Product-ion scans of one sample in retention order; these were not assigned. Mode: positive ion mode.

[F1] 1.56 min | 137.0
strong, over 10% at m/z 121.0,116.0,108.5,107.5,107.0,99.5,98.5,98.0,91.0,90.5.
weak, up to 10% at m/z 128.1,118.5,115.0,90.4.

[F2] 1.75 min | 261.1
strong, over 10% at m/z 261.1,259.2,237.0,222.0,219.0,201.1,195.1,178.9.
weak, up to 10% at m/z 245.2,222.0,194.0,193.1,176.0,150.9.

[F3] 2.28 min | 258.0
strong, over 10% at m/z 228.2,220.2,207.2,206.2,197.0,180.0,178.9,163.0,151.9,149.1,135.0,134.9,117.1,101.9.

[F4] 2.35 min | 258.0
strong, over 10% at m/z 258.3,256.3,244.5,232.9,188.1,183.5,180.0,178.9,135.0.
weak, up to 10% at m/z 237.2,217.9,163.0,133.9,117.1.

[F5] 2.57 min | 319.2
strong, over 10% at m/z 319.2,317.2,243.0,242.0,241.0,181.0,165.0,163.0.
weak, up to 10% at m/z 259.0,258.0,245.2,219.1,146.0,137.1.

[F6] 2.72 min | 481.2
strong, over 10% at m/z 481.3,433.0,406.0,361.9,318.1,288.4.
weak, up to 10% at m/z 441.1,427.3,408.8,386.1,327.9,281.9,272.9,82.5.

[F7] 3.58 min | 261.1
strong, over 10% at m/z 261.2,261.1,259.3,259.2,259.1,258.3,219.0,180.0,178.9,125.1.
weak, up to 10% at m/z 182.1,180.5,179.6,163.0.

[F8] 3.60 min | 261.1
strong, over 10% at m/z 261.1,223.2,219.1,181.1,147.1.
weak, up to 10% at m/z 259.2,259.1,247.1,203.1,188.1,185.5,184.0,183.1,163.0.

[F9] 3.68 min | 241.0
strong, over 10% at m/z 223.2,195.2,163.0.
weak, up to 10% at m/z 239.2,216.1,202.1,193.2,181.0,177.2,172.1,163.6,121.1,119.1,95.1.

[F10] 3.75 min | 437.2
strong, over 10% at m/z 437.2.
weak, up to 10% at m/z 437.3,359.1,357.1,354.2,287.8,265.0,263.1,215.1,171.1,165.0,139.0,111.0,73.8.

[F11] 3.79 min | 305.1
strong, over 10% at m/z 305.2,229.1,199.1,145.1.
weak, up to 10% at m/z 305.2,305.1,303.2,303.1,285.2,263.1,230.1,227.0,225.0,95.0.

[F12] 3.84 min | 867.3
strong, over 10% at m/z 456.2,455.2,454.2,453.2,437.2.
weak, up to 10% at m/z 862.5,808.8,798.9,743.1,725.4,597.0,438.2,421.1,406.2.

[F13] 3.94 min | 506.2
strong, over 10% at m/z 506.3,489.3,488.2,412.4,392.9,350.1,305.1,223.0.
weak, up to 10% at m/z 460.2,360.9,336.2,281.1,141.1,131.1.

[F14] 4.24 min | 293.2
strong, over 10% at m/z 293.2,291.2,273.2,207.1.
weak, up to 10% at m/z 275.2,253.2,252.9,212.0,191.2,160.1,159.0,123.9,98.0,72.4.

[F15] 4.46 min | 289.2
strong, over 10% at m/z 289.2,289.1,287.3,287.1,276.1,273.2,245.1,146.1.
weak, up to 10% at m/z 289.1,211.0,160.2,158.1,139.7,135.1.

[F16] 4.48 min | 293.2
strong, over 10% at m/z 293.2,160.1.
weak, up to 10% at m/z 291.2,275.2,273.2,253.1,226.9,209.1,171.6,161.1,129.1,119.1,104.0,96.8.

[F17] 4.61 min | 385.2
strong, over 10% at m/z 385.2,383.2,310.2,309.2,283.1.
weak, up to 10% at m/z 382.9,366.5,345.7,344.2,318.4,307.2,224.0,200.0,151.1.

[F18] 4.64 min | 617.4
strong, over 10% at m/z 333.2,332.2,331.2,314.2,313.2,308.2,245.1,159.0.
weak, up to 10% at m/z 246.1,219.5,168.0,167.6,105.0,103.5.

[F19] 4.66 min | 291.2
strong, over 10% at m/z 291.2,160.1.
weak, up to 10% at m/z 291.1,289.2,289.2,289.1,289.1,273.2,262.7,262.1,212.6,209.1,151.1,95.0.

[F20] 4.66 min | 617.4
strong, over 10% at m/z 332.2,331.2,313.2,257.1,245.1.
weak, up to 10% at m/z 427.2,333.2,329.2,271.1,245.1,239.1,234.1,231.1,159.0.

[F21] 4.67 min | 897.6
strong, over 10% at m/z 612.4,611.4,575.4,507.3,439.2,326.2,325.2,308.2,307.2,275.1,257.1,240.1,239.1.
weak, up to 10% at m/z 613.4.

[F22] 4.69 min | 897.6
strong, over 10% at m/z 612.4,611.4,508.3,507.3,439.2,343.2,331.2,326.2,325.2,308.2,307.2,257.1,240.1,239.1.

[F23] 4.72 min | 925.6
strong, over 10% at m/z 923.0,922.0,641.4,640.4,639.4,637.3,634.4,353.2,331.2,313.2,257.1,245.1,239.1,231.1.

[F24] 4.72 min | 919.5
strong, over 10% at m/z 639.4,635.4,634.4,633.4,615.4,597.3,547.3,530.3,529.3,461.2,353.2,348.2,343.1,257.1.

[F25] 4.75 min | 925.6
strong, over 10% at m/z 923.0,922.0,641.4,640.4,639.4,353.2,331.2,313.2,307.2,257.1,245.1,233.1,231.1,216.1.

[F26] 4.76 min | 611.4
strong, over 10% at m/z 343.2,326.2,325.2,308.2,307.2,258.1,257.1,240.1,239.1,211.1.
weak, up to 10% at m/z 275.1,253.1,209.1,181.1.

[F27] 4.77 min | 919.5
strong, over 10% at m/z 639.4,634.4,633.4,547.3,529.3,527.3,462.2,461.2,347.2,331.2,313.2,279.1,261.1,257.1.

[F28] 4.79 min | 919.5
strong, over 10% at m/z 790.0,639.4,634.4,633.4,530.3,529.3,501.3,461.2,347.2,331.2,327.2,326.2,313.2,279.1.

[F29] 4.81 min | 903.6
strong, over 10% at m/z 619.4,618.4,617.4,332.2,331.2,313.2,257.1.
weak, up to 10% at m/z 314.2,311.1,308.2,307.2,245.1,239.1,188.1.

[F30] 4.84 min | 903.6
strong, over 10% at m/z 618.4,617.4,332.2,331.2,313.2,311.2,307.2,257.1,245.1,217.1.
weak, up to 10% at m/z 613.4,314.2,239.1,211.1.

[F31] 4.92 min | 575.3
strong, over 10% at m/z 575.3,485.9,420.2,347.2,323.1,309.2,293.2,292.2,291.2,289.2,273.2,207.1.
weak, up to 10% at m/z 291.1,209.0.

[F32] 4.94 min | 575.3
strong, over 10% at m/z 575.3,309.2,292.2,291.2.
weak, up to 10% at m/z 533.4,323.1,310.2,305.2,293.2,239.1,227.1,188.1,176.1,161.8.

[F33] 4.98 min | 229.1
strong, over 10% at m/z 229.1,212.1,211.1,181.1,165.1.
weak, up to 10% at m/z 211.3,199.1,196.6,166.1,154.1,153.1,145.9,145.1,111.1.

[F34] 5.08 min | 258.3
strong, over 10% at m/z 258.3,256.3,256.3.
weak, up to 10% at m/z 238.0,204.1,194.1,190.0,181.2,181.1,180.0,159.9,139.1,137.1,93.4.

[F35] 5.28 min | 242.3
strong, over 10% at m/z 242.3,163.0.
weak, up to 10% at m/z 225.5,203.5,197.1,193.1,191.6,181.0,174.1,167.1,164.0,114.9,108.1,107.7.

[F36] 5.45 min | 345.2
strong, over 10% at m/z 345.2,345.2.
weak, up to 10% at m/z 343.2,321.9,292.2,289.6,251.2,247.1,233.5,220.1,175.1,151.0,145.1,137.1.

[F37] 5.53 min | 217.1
strong, over 10% at m/z 217.2,217.1,215.1,200.9,193.6,175.0,165.5,135.0.
weak, up to 10% at m/z 205.1,195.0,157.1,155.1,144.0,132.6.

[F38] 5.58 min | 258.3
strong, over 10% at m/z 258.3.
weak, up to 10% at m/z 256.3,241.1,238.9,220.1,180.0,174.0,170.6,163.0,145.7,136.1,125.1,100.0,51.7.

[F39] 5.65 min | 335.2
strong, over 10% at m/z 335.2,317.2,248.1,247.1,235.1,219.1,207.1,206.1,135.1.
weak, up to 10% at m/z 333.2,318.2,289.2,200.9,48.9.

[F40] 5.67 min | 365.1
strong, over 10% at m/z 365.1,286.3.
weak, up to 10% at m/z 363.2,339.1,327.2,325.2,322.7,303.2,301.2,287.3,284.1,277.5,267.1,158.1.

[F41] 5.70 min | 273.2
strong, over 10% at m/z 273.3,273.2,271.1,220.4,191.1,181.1.
weak, up to 10% at m/z 271.1,257.2,211.2,206.1,165.1,160.1,141.6,116.7.

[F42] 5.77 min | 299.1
strong, over 10% at m/z 299.2,297.2,259.1,238.1,108.1.
weak, up to 10% at m/z 297.2,279.0,278.2,253.6,246.9,231.0,221.0,219.0,123.1.

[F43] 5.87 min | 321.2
strong, over 10% at m/z 321.2,319.2,301.2,283.2,223.2,187.1,169.1.
weak, up to 10% at m/z 286.0,275.9,254.1,205.1,193.1,141.1,133.1.

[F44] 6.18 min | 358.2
strong, over 10% at m/z 358.2,341.2,318.2.
weak, up to 10% at m/z 342.2,315.2,301.1,288.9,245.1,221.1,215.1,146.1,143.1,139.1,119.1.

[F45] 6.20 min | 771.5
strong, over 10% at m/z 771.5.
weak, up to 10% at m/z 771.6,765.4,730.4,595.7,569.1,477.0,324.0,307.0,244.1,235.1,227.0,139.1,132.8.

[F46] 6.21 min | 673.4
strong, over 10% at m/z 671.4,493.2,360.2,359.2,358.2,337.2,314.7,257.1,245.1,240.1,191.1,117.0.
weak, up to 10% at m/z 507.3,132.0.

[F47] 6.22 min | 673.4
strong, over 10% at m/z 360.2,359.2,358.2,342.2,341.2,257.1,191.1,187.1.
weak, up to 10% at m/z 363.2,361.3,245.1,159.0,147.1,131.0.

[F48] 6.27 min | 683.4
strong, over 10% at m/z 683.4.
weak, up to 10% at m/z 597.3,571.6,549.3,371.2,369.2,366.7,351.2,332.6,309.2,303.1,171.1,163.1,133.1.

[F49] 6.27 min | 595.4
strong, over 10% at m/z 595.4,509.3.
weak, up to 10% at m/z 595.6,595.5,491.3,448.9,417.0,348.5,335.2,289.2,279.2,239.1,227.1,221.1.

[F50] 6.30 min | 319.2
strong, over 10% at m/z 319.2,317.2.
weak, up to 10% at m/z 319.2,319.2,319.1,304.2,303.3,301.2,257.1,239.1,173.1,147.1,137.1,95.1.

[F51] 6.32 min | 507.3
strong, over 10% at m/z 507.3.
weak, up to 10% at m/z 507.1,505.3,504.8,447.3,428.3,371.2,269.0,231.1,211.1,203.1,190.1,189.8,172.1.

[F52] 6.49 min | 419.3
strong, over 10% at m/z 419.3,419.2.
weak, up to 10% at m/z 407.8,359.2,353.2,338.2,337.2,335.2,327.0,321.2,293.0,207.1,149.0,133.1.

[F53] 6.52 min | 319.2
strong, over 10% at m/z 319.2.
weak, up to 10% at m/z 319.1,318.9,317.2,281.2,280.2,235.2,234.2,196.9,167.0,159.1,137.1,135.1,131.1.

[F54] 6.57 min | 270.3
strong, over 10% at m/z 270.3.
weak, up to 10% at m/z 268.1,253.1,233.1,228.9,217.1,208.1,195.0,147.0,136.8,123.1,123.0,119.1,70.5.

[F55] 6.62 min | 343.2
strong, over 10% at m/z 343.2,341.3,341.2,341.2,340.2,283.2,265.1,133.1.
weak, up to 10% at m/z 325.0,297.9,285.4,276.1,206.1,130.6.

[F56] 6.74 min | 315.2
strong, over 10% at m/z 315.2,315.1,226.6.
weak, up to 10% at m/z 313.2,277.2,253.2,249.4,249.2,237.2,214.9,177.1,163.1,159.1,139.1.

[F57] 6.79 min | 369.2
strong, over 10% at m/z 369.4,369.2,220.9.
weak, up to 10% at m/z 367.2,288.9,275.0,254.9,253.2,236.1,215.0,191.1,188.3,103.6,85.1.

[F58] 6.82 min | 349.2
strong, over 10% at m/z 349.2,333.3,291.2,270.3,249.1,100.0.
weak, up to 10% at m/z 347.2,347.2,347.2,310.5,306.1,265.1,233.6,204.1.

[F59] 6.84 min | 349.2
strong, over 10% at m/z 349.2,235.1.
weak, up to 10% at m/z 349.3,349.2,347.3,309.2,287.2,271.0,249.1,234.9,230.9,194.1,173.1,95.1.

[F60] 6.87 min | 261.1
strong, over 10% at m/z 261.2,261.1,259.3,259.1,258.3.
weak, up to 10% at m/z 261.0,238.6,220.0,219.1,195.5,180.0,159.1,157.0,141.1.

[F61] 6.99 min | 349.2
strong, over 10% at m/z 349.2,347.3,329.2.
weak, up to 10% at m/z 340.2,330.6,329.9,311.2,300.1,221.1,173.1,151.1,139.1,113.3,99.2.

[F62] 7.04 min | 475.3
strong, over 10% at m/z 475.3,473.3,459.3,398.3,397.3,173.1.
weak, up to 10% at m/z 433.2,415.3,311.2,280.2,227.0,190.6,159.3,94.1.

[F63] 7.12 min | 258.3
strong, over 10% at m/z 258.3,256.3.
weak, up to 10% at m/z 258.2,258.1,256.3,240.3,208.1,189.2,161.1,156.1,133.1,109.1,71.3,67.2.

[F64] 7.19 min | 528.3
strong, over 10% at m/z 528.3,526.3,447.2,446.2.
weak, up to 10% at m/z 525.3,473.3,460.9,455.8,448.2,421.3,404.1,335.3,316.2,225.1.

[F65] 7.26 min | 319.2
strong, over 10% at m/z 319.2,317.2.
weak, up to 10% at m/z 319.2,319.1,311.5,258.2,245.2,227.1,218.6,192.1,177.6,139.1,108.2,47.9.

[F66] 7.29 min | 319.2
strong, over 10% at m/z 319.2,317.2.
weak, up to 10% at m/z 317.1,317.1,316.7,299.2,285.2,234.2,228.1,206.9,195.1,189.1,151.1,120.5.

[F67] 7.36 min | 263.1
strong, over 10% at m/z 263.2,263.1,261.1.
weak, up to 10% at m/z 263.2,243.0,242.2,241.1,225.1,201.1,194.6,187.1,183.1,160.1,59.5.

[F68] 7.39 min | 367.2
strong, over 10% at m/z 367.3,367.2,365.3,289.2,177.1.
weak, up to 10% at m/z 347.3,327.2,321.9,297.2,286.3,236.2,235.1,139.0,124.0.

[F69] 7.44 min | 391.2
strong, over 10% at m/z 391.2.
weak, up to 10% at m/z 391.2,372.0,333.2,332.1,317.3,313.0,275.1,256.1,246.0,217.3,210.2,179.0,149.0.

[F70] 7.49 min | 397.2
strong, over 10% at m/z 397.3,397.2,395.3,395.2,394.9,394.2,377.3,337.3,319.2,307.2,305.3,285.2,209.6,101.1.

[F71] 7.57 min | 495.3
strong, over 10% at m/z 495.6,371.9,371.3,363.8,362.3,321.2,303.2,285.2,275.1,268.2,267.2,248.7,230.2,144.2.

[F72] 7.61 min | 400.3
strong, over 10% at m/z 400.3,381.3,267.2.
weak, up to 10% at m/z 397.7,397.3,381.4,371.4,371.3,269.1,248.2,229.2,173.1,114.5,52.3.

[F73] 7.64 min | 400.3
strong, over 10% at m/z 400.3.
weak, up to 10% at m/z 369.0,351.2,334.1,271.2,266.0,257.2,233.0,216.1,216.1,195.5,130.1,121.1,109.1.

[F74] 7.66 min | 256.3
strong, over 10% at m/z 256.3.
weak, up to 10% at m/z 256.3,256.2,243.0,233.6,222.2,221.2,206.3,202.9,167.1,146.3,111.6,104.6,88.1.

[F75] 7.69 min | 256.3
strong, over 10% at m/z 256.3.
weak, up to 10% at m/z 256.1,254.1,237.2,236.9,232.2,218.1,216.1,207.2,194.9,193.6,182.1,142.1,64.1.

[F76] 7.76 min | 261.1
strong, over 10% at m/z 261.1,236.1,199.6,190.9,130.1.
weak, up to 10% at m/z 261.1,259.3,234.5,227.9,214.9,201.1,162.9,133.0,119.1.

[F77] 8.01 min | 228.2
strong, over 10% at m/z 228.2.
weak, up to 10% at m/z 194.1,191.1,190.6,187.0,183.1,178.1,176.1,175.6,175.1,146.0,130.0,127.0,86.9.

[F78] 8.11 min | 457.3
strong, over 10% at m/z 457.3.
weak, up to 10% at m/z 457.5,455.5,453.3,415.7,399.2,393.2,379.3,370.8,338.3,303.2,301.1,262.9,131.9.

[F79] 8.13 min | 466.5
strong, over 10% at m/z 466.5,359.2.
weak, up to 10% at m/z 466.3,466.2,464.8,464.3,463.8,435.3,393.5,325.8,321.8,266.0,215.3,130.0.

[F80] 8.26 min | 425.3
strong, over 10% at m/z 425.3,288.9.
weak, up to 10% at m/z 423.8,423.3,422.3,409.3,408.3,383.3,381.9,371.9,350.9,295.2,229.2,220.9.

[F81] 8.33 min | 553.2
strong, over 10% at m/z 553.3,551.3.
weak, up to 10% at m/z 553.4,550.4,439.2,418.9,386.8,288.9,280.9,274.1,263.1,227.2,227.0,213.1.

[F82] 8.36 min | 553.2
strong, over 10% at m/z 553.3.
weak, up to 10% at m/z 553.4,553.1,551.4,537.4,459.3,421.2,419.2,330.2,315.1,292.9,266.0,188.1,159.0.

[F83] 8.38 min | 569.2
strong, over 10% at m/z 569.3,569.2,362.9.
weak, up to 10% at m/z 569.2,566.4,430.9,369.1,310.3,295.2,294.9,213.6,201.9,155.1,154.0.

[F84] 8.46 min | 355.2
strong, over 10% at m/z 355.2.
weak, up to 10% at m/z 353.3,332.3,313.3,310.6,297.1,295.3,229.0,224.1,221.0,220.9,216.0,159.1,91.0.

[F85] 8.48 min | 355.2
strong, over 10% at m/z 355.2,353.3.
weak, up to 10% at m/z 355.3,355.3,332.3,321.3,318.5,318.2,314.3,313.3,312.2,288.9,255.5,149.0.

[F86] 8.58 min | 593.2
strong, over 10% at m/z 593.3.
weak, up to 10% at m/z 570.3,562.4,534.3,533.3,505.2,492.2,462.2,460.2,459.3,446.2,431.2,269.1,232.1.

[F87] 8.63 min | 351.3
strong, over 10% at m/z 351.3,349.2,333.3.
weak, up to 10% at m/z 351.2,334.1,333.2,318.7,238.1,227.2,226.3,219.2,213.2,213.0,153.1.

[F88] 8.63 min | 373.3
strong, over 10% at m/z 373.3,373.1,371.2.
weak, up to 10% at m/z 373.2,359.2,327.1,298.3,283.3,160.9,157.1.

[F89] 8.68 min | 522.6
strong, over 10% at m/z 522.6.
weak, up to 10% at m/z 519.9,498.5,490.3,481.0,478.2,463.2,372.8,320.9,271.3,246.6,235.2,210.1,181.0.

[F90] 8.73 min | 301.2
strong, over 10% at m/z 301.2,301.1,258.2,257.2.
weak, up to 10% at m/z 301.2,299.1,276.3,275.3,267.2,260.3,259.3,240.2,221.2,172.1.

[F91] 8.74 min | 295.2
strong, over 10% at m/z 295.2,293.2,293.2,257.2,239.2,187.2,160.1.
weak, up to 10% at m/z 275.2,256.3,254.1,149.0,142.1,98.0,95.1.

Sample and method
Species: Cyanobacteria
Instrument: maXis
Preparation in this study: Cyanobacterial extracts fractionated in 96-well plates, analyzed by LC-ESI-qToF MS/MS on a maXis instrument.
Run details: method: LC-ESI-qToF MS/MS, maXis
Dataset: Cyanobacteria
Repository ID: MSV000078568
